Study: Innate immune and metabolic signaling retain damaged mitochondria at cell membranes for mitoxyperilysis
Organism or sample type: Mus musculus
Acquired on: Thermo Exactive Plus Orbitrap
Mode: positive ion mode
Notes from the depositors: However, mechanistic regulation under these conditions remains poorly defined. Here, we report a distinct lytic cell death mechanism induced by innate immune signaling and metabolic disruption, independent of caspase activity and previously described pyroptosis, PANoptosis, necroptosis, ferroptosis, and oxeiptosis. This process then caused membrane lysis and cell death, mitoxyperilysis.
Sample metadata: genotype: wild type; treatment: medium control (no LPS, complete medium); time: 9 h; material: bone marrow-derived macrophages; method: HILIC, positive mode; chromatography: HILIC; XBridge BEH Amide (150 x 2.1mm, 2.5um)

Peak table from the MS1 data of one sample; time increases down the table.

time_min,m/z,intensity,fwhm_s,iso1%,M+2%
17.95,460.9775,4.4e5,13,-,-
17.95,619.4776,4.0e5,13,-,-
17.95,124.9374,3.9e5,13,-,-
17.95,824.4842,3.6e5,11,-,-
17.95,742.4822,3.6e5,11,-,-
17.95,373.9565,2.8e5,9,-,-
17.95,883.9341,2.6e5,16,-,-
17.95,723.9498,2.6e5,7,-,-
17.95,624.9823,2.5e5,9,-,-
17.99,801.9741,2.5e6,29,-,-
17.99,760.9728,2.5e6,29,17,-
17.99,514.9240,2.4e6,22,9,-
17.99,842.9740,1.7e6,27,-,-
17.99,888.0377,1.3e6,13,24,-
17.99,883.9768,1.3e6,29,25,-
17.99,168.0993,1.3e6,11,-,-
17.99,556.4678,1.3e6,29,35,-
17.99,679.4709,1.2e6,29,53,-
17.99,674.0316,1.1e6,13,-,-
17.99,696.0137,8.7e5,9,-,-
17.99,250.1021,8.0e5,9,-,-
17.99,652.0509,7.9e5,9,-,-
17.99,865.5264,7.4e5,22,-,-
17.99,646.5115,7.1e5,9,-,-
17.99,778.0163,7.0e5,9,-,-
17.99,701.4795,4.1e5,11,-,-
17.99,719.9299,4.0e5,9,-,-
17.99,660.4789,3.9e5,9,-,-
17.99,866.0282,3.8e5,11,-,-
17.99,825.0278,3.6e5,11,-,-
17.99,537.4763,3.6e5,16,-,-
17.99,187.1260,3.1e5,25,-,-
17.99,749.4880,3.1e5,43,-,-
17.99,831.9932,2.3e5,25,-,-
17.99,660.5205,1.9e5,16,-,-
18.03,724.0328,2.4e6,16,19,-
18.03,806.0354,2.1e6,16,24,-
18.03,802.4761,9.8e5,25,-,-
18.03,824.5260,8.7e5,16,-,-
18.03,783.5241,7.6e5,13,59,-
18.03,742.5232,6.3e5,16,69,-
18.03,106.0497,5.5e5,16,-,-
18.03,637.9269,3.4e5,13,-,-
18.03,268.9500,2.9e5,29,-,-
18.03,91.6222,2.6e5,30,-,-
18.03,260.1961,2.2e5,9,-,-
18.03,105.0034,2.1e5,14,-,-
18.06,670.0407,2.6e6,9,-,-
18.06,342.0291,2.4e6,9,-,-
18.06,506.0355,2.0e6,9,-,-
18.06,752.0423,1.4e6,9,-,-
18.06,473.9637,7.7e5,29,-,-
18.06,843.4761,7.5e5,25,-,-
18.06,638.9714,6.4e5,25,-,-
18.06,884.4785,6.3e5,23,-,-
18.06,834.0466,5.9e5,9,-,-
18.06,195.0027,3.6e5,9,-,-
18.06,129.0521,2.8e5,9,-,-
18.06,879.5323,2.7e5,9,-,-
18.10,515.4671,9.6e5,25,-,-
18.10,505.0365,8.2e5,20,-,-
18.10,803.5187,4.4e5,29,-,-
18.10,844.5196,3.8e5,29,-,-
18.10,836.0086,3.3e5,16,-,-
18.10,756.5285,2.6e5,14,-,-
18.10,581.9852,2.4e5,20,-,-
18.14,587.0388,1.1e6,23,-,-
18.14,423.0331,7.1e5,20,-,-
18.14,669.0418,5.0e5,20,-,-
18.14,160.1331,4.1e5,9,-,-
18.14,751.0428,3.7e5,16,-,-
18.14,833.0463,2.4e5,20,-,-
18.14,62.9817,2.1e5,29,-,-
18.14,820.9697,2.1e5,23,-,-
18.18,638.0104,2.3e6,52,18,-
18.18,341.0298,1.7e6,23,-,-
18.18,259.0271,6.4e5,18,-,-
18.18,818.9727,6.0e5,48,-,-
18.18,846.0238,4.9e5,82,-,-
18.18,155.0425,3.3e5,20,-,-
18.18,708.4877,3.1e5,20,-,-
18.18,90.6390,3.0e5,86,-,-
18.18,762.5176,3.0e5,27,-,-
18.18,749.9903,2.3e5,9,-,-
18.18,133.0606,1.9e5,14,-,-
18.22,885.0206,1.4e6,27,-,-
18.22,384.0717,3.7e5,11,-,-
18.22,84.1235,2.7e5,81,-,-
18.22,721.5159,2.6e5,39,-,-
18.25,597.9710,5.2e5,45,-,-
18.25,220.0664,4.0e5,9,-,-
18.25,836.5096,1.9e5,18,-,-
18.29,554.0102,3.7e5,9,-,-
18.29,196.9506,3.7e5,20,-,-
18.29,235.0297,3.2e5,7,-,-
18.29,421.0171,3.0e5,9,-,-
18.29,433.2408,2.2e5,64,-,-
18.29,264.1679,2.0e5,11,-,-
18.29,417.9797,2.0e5,18,-,-
18.33,831.9793,2.2e6,9,12,-
18.33,142.9385,2.2e6,9,-,-
18.33,633.0060,2.0e6,11,-,-
18.33,872.9797,1.8e6,9,-,-
18.33,627.4744,1.7e6,9,-,-
18.33,586.4738,1.4e6,9,43,-
18.33,654.9882,1.4e6,11,23,-
18.33,668.4767,1.3e6,9,46,-
18.33,750.4775,1.3e6,9,-,-
18.33,736.9910,1.0e6,11,-,-
18.33,709.4768,9.9e5,9,-,-
18.33,832.4810,9.9e5,9,-,-
18.33,818.9935,8.8e5,9,-,-
18.33,873.4819,8.5e5,9,-,-
18.33,166.9161,8.5e5,9,-,-
18.33,545.4730,7.9e5,9,-,-
18.33,791.4791,7.5e5,9,-,-
18.33,677.9901,5.9e5,11,-,-
18.33,636.9892,5.6e5,9,-,-
18.33,708.9331,4.8e5,9,-,-
18.33,841.9949,4.5e5,9,-,-
18.33,301.0376,4.0e5,9,-,-
18.33,472.0074,3.8e5,16,-,-
18.33,346.0401,3.4e5,14,-,-
18.37,611.0241,1.3e6,11,-,-
18.37,708.0780,9.0e5,9,-,-
18.37,589.0433,7.4e5,11,-,-
18.37,368.0220,7.0e5,14,-,-
18.37,585.9315,4.1e5,14,-,-
18.37,736.5042,3.5e5,9,-,-
18.37,636.0124,2.1e5,16,-,-
18.37,186.9287,2.1e5,18,-,-
18.37,185.0493,2.1e5,36,-,-
18.37,804.0216,1.9e5,18,-,-
18.41,365.1044,2.5e6,21,14,-
18.41,123.0551,1.5e6,11,-,-
18.41,408.0283,1.5e6,14,-,-
18.41,430.0102,1.4e6,14,-,-
18.41,386.0461,1.3e6,14,-,-
18.41,615.9972,9.6e5,14,-,-
18.41,512.0137,8.1e5,11,-,-
18.41,697.9995,6.8e5,11,-,-
18.41,780.0021,6.2e5,11,-,-
18.41,364.0643,5.1e5,14,-,-
18.41,862.0041,3.4e5,11,-,-
18.41,575.5092,2.4e5,21,-,-
18.44,653.4969,1.8e6,7,-,-
18.44,216.0141,1.8e6,9,-,-
18.44,709.9829,1.8e6,11,-,-
18.44,612.4949,1.6e6,9,-,-
18.44,299.9700,1.5e6,9,-,-
18.44,545.9798,1.4e6,9,-,-
18.44,694.4974,1.4e6,9,-,-
18.44,441.9941,1.1e6,7,-,-
18.44,60.0446,1.0e6,52,-,-
18.44,533.9957,6.0e5,18,-,-
18.44,688.5053,5.6e5,9,-,-
18.44,858.5027,5.4e5,7,-,-
18.44,647.5046,4.5e5,14,-,-
18.44,718.9766,4.4e5,57,-,-
18.44,606.5038,4.2e5,16,-,-
18.44,729.5079,4.1e5,14,-,-
18.44,818.0037,3.5e5,7,-,-
18.44,811.5099,3.1e5,21,-,-
18.44,770.5078,2.5e5,7,-,-
18.48,463.9761,2.6e6,9,-,-
18.48,136.0481,2.0e6,9,-,-
18.48,259.9778,1.9e6,9,-,-
18.48,571.4941,1.8e6,9,-,-
18.48,627.9812,1.6e6,9,-,-
18.48,381.9730,1.5e6,9,-,-
18.48,359.9910,1.3e6,9,-,-
18.48,735.4991,1.2e6,9,-,-
18.48,791.9854,1.2e6,11,-,-
18.48,530.4935,1.2e6,9,-,-
18.48,776.4996,1.1e6,9,-,-
18.48,873.9883,9.5e5,11,-,-
18.48,212.0428,8.1e5,9,-,-
18.48,666.9850,8.0e5,46,45,-
18.48,277.9881,7.6e5,9,-,-
18.48,770.9686,6.1e5,66,-,-
18.48,694.9988,5.4e5,9,-,-
18.48,272.0051,5.0e5,89,-,-
18.48,736.0007,4.3e5,9,-,-
18.48,596.4752,3.9e5,11,-,-
18.48,253.9737,3.4e5,66,-,-
18.48,831.4924,3.2e5,57,-,-
18.48,187.0626,3.1e5,68,-,-
18.48,515.3146,1.9e5,30,-,-
18.48,775.0289,1.8e5,18,-,-
18.52,74.0964,2.4e6,34,-,-
18.52,636.9739,8.8e5,57,40,-
18.52,818.9735,5.2e5,41,-,-
18.52,759.9767,4.4e5,9,-,-
18.52,754.0050,4.2e5,16,-,-
18.52,502.9798,2.1e5,23,-,-
18.52,693.0269,1.9e5,23,-,-
18.52,144.9820,1.9e5,32,-,-
18.52,708.9883,1.8e5,25,-,-
18.56,764.0214,5.5e5,64,-,-
18.56,800.9789,3.7e5,27,-,-
18.56,731.9932,2.3e5,55,-,-
18.60,679.5128,1.5e6,52,-,-
18.60,595.9735,1.0e6,53,-,-
18.60,269.1139,8.7e5,46,-,-
18.60,688.9668,8.4e5,57,-,-
18.60,625.9829,8.3e5,62,-,-
18.60,789.9890,7.5e5,21,-,-
18.60,677.9746,6.6e5,55,-,-
18.60,513.1268,4.6e5,77,-,-
18.60,326.9819,3.4e5,11,-,-
18.60,649.9913,2.8e5,50,-,-
18.60,283.0184,2.7e5,11,-,-
18.60,575.0095,2.6e5,25,-,-
18.60,738.9669,2.6e5,43,-,-
18.60,830.0044,2.3e5,32,-,-
18.60,713.0045,2.3e5,57,-,-
18.60,719.4778,2.1e5,21,-,-
18.60,361.9594,2.0e5,25,-,-
18.60,530.9813,1.9e5,32,-,-
18.63,584.9822,1.8e6,43,-,-
18.63,707.9857,7.8e5,30,-,-
18.63,518.0146,7.5e5,88,-,-
18.63,585.4838,5.7e5,43,-,-
18.63,871.9912,4.6e5,23,66,-
18.63,529.0227,3.5e5,18,-,-
18.63,877.0093,3.0e5,41,-,-
18.63,708.4871,2.9e5,23,-,-
18.63,84.1235,2.9e5,11,-,-
18.63,501.9949,2.8e5,93,-,-
18.63,720.9733,2.7e5,9,-,-
18.63,678.0138,2.3e5,14,-,-
18.63,162.9507,2.2e5,14,-,-
18.63,76.4788,2.1e5,63,-,-
18.63,831.9934,2.0e5,18,-,-
18.67,346.0402,1.2e6,9,-,-
18.67,513.0129,6.7e5,9,-,-
18.67,91.6218,5.6e5,14,-,-
18.67,368.0219,5.4e5,9,-,-
18.67,656.9476,3.6e5,34,-,-
18.67,841.9794,2.8e5,9,-,-
18.67,665.9999,2.5e5,23,-,-
18.67,648.0041,2.2e5,11,-,-
18.71,278.9531,1.7e6,66,-,-
18.71,155.9741,1.1e6,37,-,-
18.71,606.9650,9.1e5,59,-,-
18.71,554.9714,5.0e5,41,-,-
18.71,104.9639,4.7e5,41,-,-
18.71,790.4900,4.1e5,14,52,-
18.71,246.1806,2.4e5,9,-,-
18.71,173.9847,2.3e5,14,-,-
18.71,432.7667,2.0e5,37,-,-
18.75,360.9560,1.9e6,62,-,-
18.75,524.9624,1.4e6,59,17,-
18.75,543.9817,1.3e6,37,-,-
18.75,748.9867,7.0e5,62,32,-
18.75,359.9591,4.0e5,30,-,-
18.75,720.9993,3.7e5,37,-,-
18.75,447.0194,2.9e5,21,-,-
18.75,513.9712,2.7e5,18,-,-
18.75,583.9973,2.6e5,55,-,-
18.75,663.9878,2.5e5,25,-,-
18.75,820.9697,2.1e5,27,-,-
18.75,107.9667,1.8e5,18,-,-
18.79,492.9596,4.4e5,68,-,-
18.79,678.4760,3.6e5,25,-,-
18.79,544.4833,3.5e5,34,49,-
18.79,556.9945,3.2e5,62,-,-
18.79,608.9900,3.1e5,27,-,-
18.79,84.1235,3.0e5,30,-,-
18.79,419.9917,1.9e5,25,-,-
18.83,336.9850,1.2e6,77,-,-
18.83,442.9589,1.1e6,64,-,-
18.83,526.9877,4.1e5,30,-,-
18.83,626.4844,3.5e5,46,-,-
18.83,492.2406,3.0e5,9,-,-
18.83,690.9914,2.9e5,34,-,-
18.83,328.9532,2.4e5,16,-,-
18.83,329.0323,2.2e5,14,-,-
18.83,597.5112,2.2e5,14,-,-
18.83,658.1145,2.2e5,41,-,-
18.83,76.4788,1.9e5,16,-,-
18.86,436.0110,5.8e5,80,-,-
18.86,852.9718,3.6e5,23,-,-
18.86,362.9562,2.5e5,25,-,-
18.86,273.2208,1.9e5,30,-,-
18.86,654.9569,1.9e5,34,-,-
18.86,417.9795,1.9e5,41,-,-
18.86,490.9884,1.9e5,25,-,-
18.90,60.0446,1.5e6,23,-,-
18.90,633.1324,1.3e6,14,19,-
18.90,387.1240,1.1e6,16,20,-
18.90,304.9999,6.9e5,16,-,-
18.90,620.9698,5.9e5,55,-,-
18.90,336.9986,5.3e5,7,-,-
18.90,702.9721,4.8e5,57,-,-
18.90,293.0345,4.2e5,9,-,-
18.90,271.0532,2.8e5,9,-,-
18.90,448.9778,2.6e5,18,-,-
18.90,245.9569,2.2e5,16,-,-
18.90,656.0725,2.1e5,9,-,-
18.90,501.0050,2.0e5,9,-,-
18.90,523.9658,2.0e5,20,-,-
18.90,526.9626,1.9e5,27,-,-
18.94,469.1272,2.5e6,14,13,-
18.94,551.1309,1.4e6,11,19,-
18.94,715.1351,1.1e6,14,30,-
18.94,365.1421,1.0e6,16,18,-
18.94,343.1601,8.9e5,14,-,-
18.94,797.1377,4.9e5,11,-,-
18.94,283.0183,3.7e5,11,-,-
18.94,392.9887,2.7e5,41,-,-
18.94,165.1394,2.5e5,46,-,-
18.94,779.0758,2.4e5,11,-,-
18.94,408.9849,2.4e5,14,-,-
18.94,745.6226,2.1e5,84,-,-
18.94,351.9205,2.0e5,25,-,-
18.98,268.8821,8.3e5,36,-,-
18.98,784.9750,4.6e5,41,-,-
18.98,186.9276,3.3e5,43,-,-
18.98,638.9972,3.1e5,53,-,-
18.98,575.9475,2.4e5,32,-,-
18.98,748.0020,2.3e5,21,-,-
18.98,866.9776,2.1e5,43,-,-
19.02,104.9641,4.6e5,32,-,-
19.02,690.9489,2.7e5,9,-,-
19.02,286.1391,2.1e5,20,-,-
19.05,282.0549,3.4e5,11,-,-
19.05,414.0153,2.9e5,50,-,-
19.05,494.1093,2.4e5,32,-,-
19.05,260.0737,2.1e5,11,-,-
19.09,331.1103,1.9e6,16,12,-
19.09,538.9687,6.5e5,55,-,-
19.09,269.1155,6.3e5,11,-,-
19.09,104.1069,6.2e5,20,-,-
19.09,567.9883,4.7e5,48,-,-
19.09,412.1057,4.2e5,57,-,-
19.09,105.0209,3.8e5,11,-,-
19.09,517.0986,3.8e5,11,-,-
19.09,684.0058,3.1e5,7,-,-
19.09,193.1698,2.7e5,11,-,-
19.09,705.9880,2.7e5,7,-,-
19.09,364.0459,2.4e5,50,-,-
19.09,236.0031,1.9e5,32,-,-
19.09,446.9830,1.9e5,23,-,-
19.13,353.0921,9.5e5,16,-,-
19.13,309.1283,5.4e5,21,-,-
19.13,435.0953,5.0e5,16,-,-
19.13,228.9831,4.7e5,71,-,-
19.13,599.1011,3.7e5,14,-,-
19.13,186.9285,2.9e5,11,-,-
19.13,457.0772,2.9e5,9,-,-
19.13,763.1050,2.8e5,11,-,-
19.13,528.9866,1.8e5,36,-,-
19.17,374.9617,7.5e5,50,-,-
19.17,456.9650,6.3e5,62,-,-
19.17,330.1026,3.2e5,20,-,-
19.17,366.9745,2.4e5,35,-,-
19.17,467.9962,2.2e5,25,-,-
19.20,105.0204,4.9e5,46,-,-
19.20,303.9900,4.0e5,32,-,-
19.20,385.9929,3.0e5,30,-,-
19.20,308.1208,3.0e5,27,-,-
19.20,281.9930,2.5e5,30,-,-
19.20,632.0010,2.1e5,21,-,-
19.24,292.9588,1.3e6,55,-,-
19.24,743.0842,7.6e5,9,125,-
19.24,750.4100,5.5e5,9,127,-
19.24,227.1135,4.4e5,11,-,-
19.24,249.0951,3.7e5,9,-,-
19.24,757.7378,3.6e5,9,157,-
19.24,766.0621,3.1e5,9,-,-
19.24,549.9999,2.3e5,18,-,-
19.24,810.0255,2.1e5,9,-,-
19.24,155.1541,1.9e5,75,-,-
19.28,123.0552,5.8e5,21,-,-
19.28,650.1862,4.9e5,16,-,-
19.28,282.9769,3.4e5,32,-,-
19.28,222.0968,3.2e5,11,-,-
19.28,607.4980,2.7e5,18,-,-
19.28,164.9203,2.6e5,32,-,-
19.28,268.9529,2.5e5,30,-,-
19.28,450.0177,2.4e5,61,-,-
19.28,104.9807,2.2e5,23,-,-
19.28,105.0039,2.2e5,27,-,-
19.28,186.0759,2.0e5,16,-,-
19.28,487.9948,1.9e5,28,-,-
19.28,407.1151,1.9e5,14,-,-
19.28,262.9807,1.8e5,49,-,-
19.32,167.1541,1.6e6,87,11,-
19.32,617.9854,8.1e5,21,-,-
19.32,546.2027,5.8e5,18,-,-
19.32,268.8804,4.3e5,25,-,-
19.32,204.0865,4.1e5,23,-,-
19.32,200.9745,3.1e5,49,-,-
19.32,648.4989,2.6e5,14,-,-
19.32,138.0549,2.3e5,14,-,-
19.32,344.9837,2.2e5,25,-,-
19.32,374.9202,1.9e5,28,-,-
19.36,371.9773,1.9e6,23,10,-
19.36,453.9806,1.3e6,23,11,-
